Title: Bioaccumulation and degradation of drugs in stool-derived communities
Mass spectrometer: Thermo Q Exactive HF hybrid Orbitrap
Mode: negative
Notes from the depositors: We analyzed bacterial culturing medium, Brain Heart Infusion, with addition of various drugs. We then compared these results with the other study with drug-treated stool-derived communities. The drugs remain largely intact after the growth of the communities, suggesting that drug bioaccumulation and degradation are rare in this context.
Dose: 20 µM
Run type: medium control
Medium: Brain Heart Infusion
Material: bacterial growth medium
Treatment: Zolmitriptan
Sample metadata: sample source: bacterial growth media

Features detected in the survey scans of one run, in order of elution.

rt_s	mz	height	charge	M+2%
116	271.111	1.3e5	-	-
116	180.033	1.2e5	-	-
116	263.081	1.1e6	1	-
116	472.194	6.7e5	1	-
116	425.204	4.1e5	-	-
116	385.148	2.6e5	-	-
116	521.226	2.3e5	-	-
116	204.070	2.0e5	-	-
116	248.080	1.7e5	-	-
117	152.986	1.3e6	-	-
117	188.092	7.2e5	-	-
117	200.092	5.4e5	1	20
117	373.034	4.4e5	-	-
117	629.237	3.9e5	1	-
117	572.273	2.9e5	-	-
117	295.091	2.5e5	-	-
117	194.012	2.1e5	-	-
117	385.125	1.9e5	-	-
117	426.236	1.4e5	-	-
117	293.114	5.3e5	1	-
117	154.980	4.9e5	-	-
117	429.200	4.1e5	-	-
117	390.240	2.4e5	-	-
117	494.178	2.3e5	-	-
117	135.970	1.8e5	-	-
117	473.278	1.6e5	-	-
117	430.183	1.5e5	-	-
117	428.108	1.4e5	-	-
117	262.120	1.3e5	-	-
117	350.091	1.3e5	-	-
118	201.088	1.2e6	1	-
118	68.995	9.6e5	-	-
118	386.158	4.1e5	-	-
118	252.948	2.7e5	-	-
118	315.081	2.7e5	-	-
118	323.092	2.5e5	-	-
118	602.321	1.7e5	-	-
118	148.051	1.6e5	-	-
118	377.110	1.3e5	-	-
118	570.351	4.6e5	1	-
118	173.072	2.3e5	-	-
118	257.089	1.3e5	-	-
119	225.061	1.1e6	1	-
119	202.072	5.8e5	-	-
119	174.040	4.2e5	-	-
119	290.071	3.8e5	-	-
119	311.140	3.5e5	-	-
119	124.040	2.9e5	-	-
119	381.152	1.7e5	-	-
119	181.098	1.6e5	-	-
119	255.072	1.2e6	1	-
119	313.114	8.4e5	-	-
119	71.013	3.2e5	-	-
119	439.293	3.0e5	1	-
119	296.100	2.0e5	-	-
119	187.018	1.9e5	-	-
119	275.059	1.9e5	-	-
119	182.068	1.8e5	-	-
119	123.056	1.7e5	-	-
119	163.061	1.5e5	-	-
119	269.088	1.3e5	-	-
119	158.045	1.2e6	-	-
119	338.110	8.1e5	1	-
119	477.247	5.3e5	1	-
119	213.034	4.2e5	-	-
119	219.077	3.7e5	-	-
119	283.120	3.6e5	-	-
119	363.129	3.0e5	-	-
119	185.056	2.6e5	-	-
119	198.077	2.5e5	-	-
119	378.217	2.5e5	-	-
119	325.152	2.4e5	-	-
119	143.034	2.3e5	-	-
119	522.304	2.2e5	-	-
119	393.098	2.0e5	-	-
119	181.017	1.8e5	-	-
119	149.045	1.7e5	-	-
119	349.061	1.5e5	-	-
119	271.130	1.5e5	-	-
119	287.110	1.4e5	-	-
119	722.375	1.2e5	-	-
120	94.980	1.2e6	-	-
120	184.072	8.6e5	1	-
120	61.987	6.0e5	-	-
120	367.105	4.8e5	-	-
120	285.113	4.2e5	-	-
120	456.233	3.9e5	-	-
120	368.194	3.6e5	-	-
120	114.055	2.7e5	-	-
120	250.133	2.5e5	-	-
120	404.171	2.4e5	-	-
120	275.071	2.3e5	-	-
120	131.034	2.2e5	-	-
120	157.014	1.9e5	-	-
120	62.285	1.8e5	-	-
120	62.283	1.7e5	-	-
120	98.035	1.7e5	-	-
120	405.236	1.6e5	-	-
120	312.132	1.5e5	-	-
120	399.225	1.4e5	-	-
120	241.083	8.9e5	1	-
120	242.052	4.6e5	-	-
120	414.200	4.1e5	-	-
120	298.130	4.1e5	1	-
120	493.315	2.7e5	1	-
120	275.045	2.4e5	-	-
120	530.239	2.1e5	-	-
120	431.192	2.0e5	-	-
120	388.209	1.8e5	-	-
120	590.251	1.6e5	-	-
120	271.145	1.6e5	-	-
121	411.108	2.1e5	-	-
121	258.052	1.2e5	-	-
121	306.157	7.9e5	-	-
121	625.303	4.4e5	1	-
121	299.034	3.1e5	-	-
121	198.088	2.6e5	-	-
121	352.163	2.2e5	-	-
122	279.148	5.0e5	-	-
122	60.793	4.2e5	-	-
122	458.263	3.6e5	-	-
122	60.792	3.2e5	-	-
122	471.282	3.2e5	1	-
122	244.169	3.1e5	-	-
122	397.209	3.0e5	-	-
122	311.159	2.3e5	-	-
122	248.024	2.1e5	-	-
122	306.167	2.0e5	-	-
122	281.145	1.6e5	-	-
122	78.780	1.5e5	-	-
122	402.225	1.4e5	-	-
122	78.781	1.3e5	-	-
122	214.083	1.4e6	-	-
122	357.165	1.4e6	1	-
122	343.096	3.8e5	-	-
122	372.157	3.8e5	1	-
122	690.384	2.3e5	-	-
122	195.113	1.8e5	-	-
122	199.181	1.7e5	-	-
122	418.256	1.3e5	-	-
123	316.167	7.4e5	-	-
123	346.141	4.2e5	1	-
123	582.315	3.3e5	1	-
123	406.235	1.7e5	-	-
123	450.236	1.6e5	-	-
123	642.399	1.4e5	-	-
123	340.224	1.3e6	1	-
123	887.469	9.1e5	1	16
123	376.224	7.6e5	1	-
123	399.261	2.9e5	-	-
123	354.141	2.6e5	-	-
123	489.272	1.7e5	-	-
123	538.361	1.4e5	-	-
123	230.103	1.4e6	1	-
123	247.039	4.0e5	-	-
123	329.126	3.5e5	-	-
123	216.930	3.3e5	-	-
123	212.092	2.4e5	-	-
124	235.120	5.5e5	-	-
124	266.115	5.2e5	1	-
124	229.119	4.5e5	-	-
124	390.168	2.8e5	-	-
124	344.097	2.1e5	-	-
124	496.315	2.0e5	-	-
124	226.862	1.2e6	-	-
124	231.932	8.7e5	-	-
124	144.909	7.7e5	-	-
124	192.077	7.3e5	-	-
124	246.848	2.5e5	-	-
124	225.865	2.1e5	-	-
124	324.791	1.4e5	-	-
125	306.157	3.9e5	-	-
125	523.124	2.8e5	-	-
125	80.964	2.5e5	-	-
125	352.163	2.4e5	-	-
125	187.941	1.7e5	-	-
125	143.901	1.4e5	-	-
125	467.080	1.1e6	1	-
125	267.092	1.0e6	-	-
125	634.325	8.4e5	1	10
125	412.209	4.7e5	-	-
125	240.099	4.4e5	-	-
125	295.053	4.3e5	-	-
125	421.137	3.9e5	-	-
125	575.203	3.7e5	1	-
125	211.082	3.4e5	-	-
125	268.032	2.3e5	-	-
125	439.140	2.2e5	-	-
125	332.114	2.1e5	-	-
125	279.070	1.8e5	-	-
125	313.098	1.7e5	-	-
125	125.024	1.6e5	-	-
125	413.277	1.5e5	-	-
125	132.867	1.3e5	-	-
126	519.159	1.3e6	1	9
126	113.035	7.6e5	-	-
126	322.072	7.5e5	1	-
126	165.076	7.0e5	-	-
126	442.218	3.5e5	1	-
126	537.239	3.4e5	-	-
126	143.045	3.4e5	-	-
126	391.149	2.7e5	-	-
126	487.187	2.3e5	-	-
126	364.201	2.0e5	-	-
126	358.083	1.9e5	-	-
126	588.308	1.8e5	-	-
126	297.049	1.5e5	-	-
126	391.220	1.5e5	-	-
126	434.159	1.4e5	-	-
126	173.056	1.2e6	1	-
126	316.167	1.0e6	1	-
126	763.372	2.2e5	-	-
126	215.086	2.2e5	-	-
126	191.001	1.7e5	-	-
126	359.108	1.2e5	-	-
126	509.237	4.4e5	1	-
126	539.267	2.0e5	-	-
126	145.991	1.9e5	-	-
126	527.157	1.8e5	-	-
126	685.361	1.6e5	-	-
127	61.987	5.5e5	-	-
127	493.188	4.0e5	1	-
127	404.113	2.6e5	-	-
127	375.121	2.4e5	-	-
127	498.257	1.6e5	-	-
127	188.035	1.3e5	-	-
127	441.236	1.2e6	1	-
127	245.114	1.1e6	1	-
127	261.055	8.6e5	-	-
127	259.130	8.0e5	1	-
127	234.101	7.5e5	-	-
127	153.066	4.1e5	-	-
127	211.028	3.7e5	-	-
127	671.306	3.6e5	1	-
127	246.098	3.4e5	-	-
127	264.076	2.2e5	-	-
127	303.050	2.1e5	-	-
127	454.232	1.9e5	-	-
127	429.218	1.8e5	-	-
127	558.225	1.7e5	-	-
127	125.035	1.3e5	-	-
127	445.246	1.3e5	-	-
127	330.113	1.3e5	-	-
127	305.048	1.3e5	-	-
127	681.348	1.2e5	-	-
127	488.215	1.2e5	-	-
128	89.024	1.0e6	-	-
128	358.181	4.2e5	1	-
128	100.003	3.2e5	-	-
128	392.220	2.4e5	-	-
128	281.126	2.1e5	-	-
128	361.137	2.1e5	-	-
128	385.246	1.9e5	-	-
128	145.033	1.9e5	-	-
128	468.247	1.8e5	-	-
128	692.401	1.7e5	-	-
128	440.201	1.7e5	-	-
128	443.178	1.7e5	-	-
128	477.212	1.5e5	-	-
128	285.157	1.3e5	-	-
128	139.984	9.8e5	-	-
128	342.167	9.2e5	1	-
128	146.938	9.0e5	-	-
128	203.067	3.3e5	-	-
128	348.193	2.2e5	-	-
129	314.184	1.1e6	1	-
129	219.008	4.8e5	-	-
129	322.131	3.1e5	1	-
129	587.330	1.5e5	1	-
129	295.112	8.2e5	1	-
129	526.234	3.6e5	-	-
129	264.088	3.2e5	1	-
129	195.114	2.0e5	-	-
129	317.136	1.9e5	-	-
129	602.287	1.7e5	-	-
129	415.220	1.6e5	-	-
129	437.277	1.0e6	1	-
129	302.151	5.9e5	-	-
129	378.143	4.6e5	-	-
129	233.166	4.6e5	-	-
129	477.272	3.0e5	1	-
129	536.263	2.2e5	-	-
129	309.121	1.9e5	-	-
129	678.384	1.4e5	-	-
129	222.044	1.3e5	-	-
130	344.146	9.4e5	1	-
130	296.100	6.3e5	-	-
130	424.184	5.5e5	-	-
130	233.173	4.5e5	-	-
130	333.029	3.1e5	-	-
130	367.163	2.1e5	-	-
130	215.140	2.1e5	-	-
130	331.081	1.8e5	-	-
130	128.959	1.8e5	-	-
130	280.083	1.7e5	-	-
130	183.092	1.5e5	-	-
130	431.231	1.5e5	-	-
130	535.277	1.4e5	-	-
130	160.061	1.3e5	-	-
130	360.195	5.4e5	1	-
130	61.987	4.9e5	-	-
130	428.202	3.1e5	-	-
130	552.268	2.5e5	-	-
130	463.211	2.4e5	-	-
130	522.330	2.4e5	-	-
130	579.352	2.2e5	-	-
130	383.194	1.9e5	-	-
130	470.215	1.6e5	-	-
130	399.262	1.5e5	-	-
130	443.288	1.5e5	-	-
131	160.840	9.7e5	-	-
131	343.149	4.0e5	-	-
131	219.089	3.1e5	-	-
131	412.173	2.3e5	1	-
131	255.065	1.4e5	-	-
131	151.061	4.6e5	-	-
131	197.066	3.3e5	-	-
132	209.834	6.4e5	-	-
132	215.868	4.4e5	-	-
132	228.088	3.6e5	-	-
132	133.015	3.0e5	-	-
132	257.151	2.7e5	-	-
132	261.813	2.1e5	-	-
132	163.846	1.9e5	-	-
132	262.072	1.8e5	-	-
132	376.152	1.2e6	-	-
132	256.822	4.2e5	-	-
132	302.162	3.9e5	-	-
132	258.819	3.6e5	-	-
132	162.829	3.1e5	-	-
132	397.246	2.4e5	-	-
132	151.039	2.4e5	-	-
132	205.073	2.3e5	-	-
132	401.204	2.3e5	-	-
132	419.170	1.6e5	-	-
132	197.056	1.5e5	-	-
132	180.899	1.5e5	-	-
132	462.213	1.2e5	-	-
132	256.119	1.3e6	-	-
132	188.015	1.3e6	-	-
132	180.066	1.2e6	-	-
132	350.185	1.2e6	1	30
132	227.049	9.8e5	-	-
132	230.115	9.6e5	-	-
132	380.196	7.8e5	-	-
132	259.049	7.5e5	-	-
132	92.927	7.3e5	-	-
132	266.092	7.2e5	-	-
132	338.139	6.9e5	-	-
132	324.157	6.7e5	-	-
132	545.283	6.3e5	-	-
132	344.219	6.2e5	-	-
132	374.116	5.3e5	-	-
132	426.236	4.8e5	-	-
132	360.133	4.7e5	-	-
132	94.924	4.4e5	-	-
132	98.798	4.4e5	-	-
132	221.024	3.9e5	-	-
132	230.067	3.9e5	-	-
132	469.230	3.6e5	-	-
132	192.033	3.5e5	-	-
132	214.072	3.4e5	-	-
132	98.800	3.4e5	-	-
132	221.903	3.4e5	-	-
132	505.194	3.3e5	-	-
132	435.238	3.3e5	-	-
132	254.016	3.1e5	-	-
132	293.091	3.1e5	-	-
132	290.104	3.0e5	-	-
132	289.141	2.8e5	-	-
132	333.130	2.7e5	-	-
132	594.289	2.6e5	-	-
132	301.070	2.6e5	-	-
132	201.088	2.5e5	-	-
132	315.156	2.4e5	-	-
132	308.102	2.4e5	-	-
132	302.066	2.1e5	-	-
132	386.193	2.0e5	-	-
132	348.193	1.9e5	-	-
132	256.130	1.7e5	-	-
132	285.000	1.6e5	-	-
132	295.053	1.5e5	-	-
133	402.119	1.4e6	-	-
133	356.129	1.2e6	1	-
133	392.106	1.2e6	-	-
133	302.151	1.1e6	1	-
133	193.815	1.1e6	-	-
133	177.040	9.5e5	-	-
133	592.292	8.7e5	-	-
133	687.421	7.8e5	1	-
133	463.197	7.3e5	-	-
133	159.845	7.0e5	-	-
133	427.220	6.9e5	-	-
133	197.012	6.8e5	-	-
133	162.830	6.4e5	-	-
133	338.128	6.0e5	-	-
133	127.025	5.0e5	-	-
133	166.017	4.9e5	-	-
133	116.017	4.8e5	-	-
133	234.044	4.7e5	-	-
